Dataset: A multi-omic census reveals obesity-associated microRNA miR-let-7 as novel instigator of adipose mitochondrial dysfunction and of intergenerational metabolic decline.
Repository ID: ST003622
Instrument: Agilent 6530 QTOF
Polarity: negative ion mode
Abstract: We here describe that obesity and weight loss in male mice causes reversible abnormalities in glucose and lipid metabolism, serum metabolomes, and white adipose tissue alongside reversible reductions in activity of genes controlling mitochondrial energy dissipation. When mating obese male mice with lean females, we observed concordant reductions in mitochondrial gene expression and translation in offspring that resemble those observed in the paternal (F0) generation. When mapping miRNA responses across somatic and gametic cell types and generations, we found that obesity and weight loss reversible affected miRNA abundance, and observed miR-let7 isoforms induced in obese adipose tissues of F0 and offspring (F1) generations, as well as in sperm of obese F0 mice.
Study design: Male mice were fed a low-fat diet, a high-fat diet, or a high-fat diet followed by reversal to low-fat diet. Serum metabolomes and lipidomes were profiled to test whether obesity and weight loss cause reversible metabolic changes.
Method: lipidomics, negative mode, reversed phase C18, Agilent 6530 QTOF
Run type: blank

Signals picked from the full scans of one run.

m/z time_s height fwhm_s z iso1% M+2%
155.002 729 2.7e3 9 - - -
472.007 730 1.9e3 12 - - -
469.207 730 2.1e3 22 - - -
225.023 731 2.0e3 6 - - -
233.032 731 1.8e3 25 - - -
1037.011 732 1.9e3 62 1 39 -
159.080 733 2.5e3 19 - - -
307.032 733 2.1e3 9 - - -
374.996 735 1.9e3 30 - - -
520.962 735 1.8e3 4 - - -
449.010 736 2.2e3 10 - - -
225.023 737 2.1e3 5 - - -
335.036 738 2.8e3 55 - - -
505.000 739 2.5e3 231 - - -
101.002 739 3.0e3 72 - - -
155.029 739 1.8e3 18 - - -
225.998 740 1.8e3 12 - - -
447.032 741 2.7e3 15 - - -
446.982 741 2.1e3 10 - - -
307.029 743 2.6e3 16 - - -
253.036 743 1.9e3 7 - - -
283.035 745 3.4e3 54 - - -
282.977 745 2.2e3 58 - - -
198.976 747 1.9e3 3 - - -
155.002 747 2.8e3 19 - - -
321.003 748 3.6e3 111 - - -
356.967 748 1.9e3 54 - - -
499.038 750 2.1e3 48 - - -
447.018 751 2.6e3 9 - - -
203.032 751 1.9e3 82 - - -
341.111 753 2.0e3 36 - - -
553.039 753 2.0e3 6 - - -
253.219 754 2.4e3 99 - - -
225.998 754 1.9e3 24 - - -
449.009 754 1.8e3 13 - - -
101.019 755 1.9e3 7 - - -
529.010 757 1.8e3 7 - - -
282.980 758 2.0e3 6 - - -
155.030 758 1.8e3 11 - - -
305.217 759 4.4e3 6 - - -
288.014 759 3.8e3 18 - - -
447.032 759 2.8e3 4 1 32 -
288.014 761 3.8e3 7 - - -
635.034 761 1.9e3 43 - - -
389.294 762 1.8e3 2 - - -
240.983 764 1.8e3 4 - - -
1037.016 765 2.1e3 29 - - -
308.003 765 1.9e3 5 - - -
447.032 765 2.5e3 5 - - -
301.009 766 1.8e3 25 - - -
225.025 767 2.2e3 35 - - -
282.977 767 2.1e3 8 - - -
101.003 768 2.6e3 4 - - -
446.982 769 2.5e3 5 - - -
520.959 769 1.9e3 6 - - -
141.116 769 3.5e4 4 - - -
358.997 769 2.7e3 35 - - -
469.206 769 2.3e3 37 - - -
457.000 769 2.0e3 13 - - -
227.203 770 2.4e3 216 - - -
159.080 771 2.4e3 4 - - -
551.219 772 2.0e3 10 - - -
520.969 773 2.1e3 18 - - -
288.016 773 4.1e3 8 - - -
447.032 774 3.3e3 21 - - -
529.006 774 2.2e3 8 - - -
551.219 778 1.9e3 2 - - -
253.033 780 2.4e3 58 - - -
151.001 781 2.0e3 131 - - -
141.116 782 3.5e4 10 - - -
159.080 783 2.4e3 8 - - -
581.039 783 2.0e3 35 - - -
335.036 785 2.9e3 78 - - -
101.003 785 2.8e3 19 - - -
240.981 785 2.4e3 102 - - -
469.206 785 2.5e3 11 - - -
529.009 786 2.0e3 4 - - -
225.024 787 2.1e3 19 - - -
520.967 789 1.9e3 9 - - -
528.986 789 2.3e3 3 - - -
446.982 790 2.7e3 21 - - -
611.006 790 2.1e3 41 - - -
265.149 790 2.6e3 121 - - -
308.002 791 1.9e3 31 - - -
225.998 793 2.1e3 53 - - -
253.036 793 2.0e3 20 - - -
141.116 795 3.5e4 10 - - -
813.017 795 1.9e3 85 - - -
283.037 796 3.2e3 11 - - -
209.007 796 1.8e3 48 - - -
693.005 797 2.1e3 23 - - -
225.026 799 2.0e3 11 - - -
447.033 801 2.9e3 13 - - -
101.000 803 2.5e3 3 - - -
529.035 803 1.8e3 8 - - -
528.987 804 2.4e3 8 - - -
446.983 806 3.2e3 13 - - -
611.005 806 2.5e3 14 - - -
520.963 806 2.3e3 13 - - -
253.031 807 1.9e3 4 - - -
233.031 808 2.0e3 59 - - -
613.012 808 1.8e3 33 - - -
225.027 809 2.2e3 13 - - -
447.016 809 2.9e3 4 - - -
529.003 812 2.2e3 8 - - -
375.180 812 1.8e3 71 - - -
520.971 812 2.0e3 7 - - -
446.982 813 2.6e3 5 - - -
528.986 814 2.6e3 6 - - -
766.983 814 1.9e3 203 - - -
447.033 814 2.7e3 5 - - -
551.217 814 2.7e3 25 - - -
101.005 815 3.0e3 3 - - -
469.202 815 2.9e3 4 - - -
520.954 816 2.2e3 5 - - -
520.963 817 1.9e3 7 - - -
155.031 817 2.0e3 24 - - -
341.110 817 1.9e3 29 - - -
365.031 818 2.8e3 117 - - -
271.087 818 1.8e3 35 - - -
253.034 818 2.0e3 10 - - -
539.003 818 1.9e3 21 - - -
447.014 819 3.0e3 4 - - -
529.032 820 2.1e3 9 - - -
446.982 822 2.7e3 6 - - -
745.029 824 1.8e3 46 - - -
101.003 826 2.9e3 50 - - -
611.003 827 2.7e3 7 - - -
551.216 828 2.7e3 6 - - -
253.033 828 1.9e3 6 - - -
529.009 829 2.4e3 4 - - -
551.227 830 2.5e3 4 - - -
520.962 831 1.9e3 10 - - -
283.037 832 3.4e3 41 - - -
611.005 832 2.6e3 32 - - -
311.169 832 1.8e3 66 - - -
446.983 835 2.9e3 11 - - -
447.033 836 3.1e3 11 - - -
520.967 838 1.9e3 27 - - -
225.026 839 2.3e3 33 - - -
613.012 841 1.9e3 44 - - -
529.008 842 2.6e3 11 - - -
265.149 847 2.1e3 20 - - -
446.982 848 3.1e3 4 - - -
447.032 848 3.0e3 4 1 34 -
529.031 850 1.8e3 4 - - -
282.978 851 2.4e3 90 - - -
225.027 852 2.2e3 7 - - -
447.019 852 3.2e3 2 - - -
529.005 853 2.7e3 9 - - -
253.035 853 2.1e3 12 - - -
233.032 854 1.9e3 29 - - -
520.910 854 1.9e3 8 - - -
101.000 856 2.5e3 6 - - -
253.032 858 1.9e3 6 - - -
447.032 860 3.4e3 14 - - -
283.034 861 2.9e3 4 - - -
520.958 862 1.8e3 4 - - -
446.982 862 3.0e3 14 - - -
227.202 863 1.8e3 5 - - -
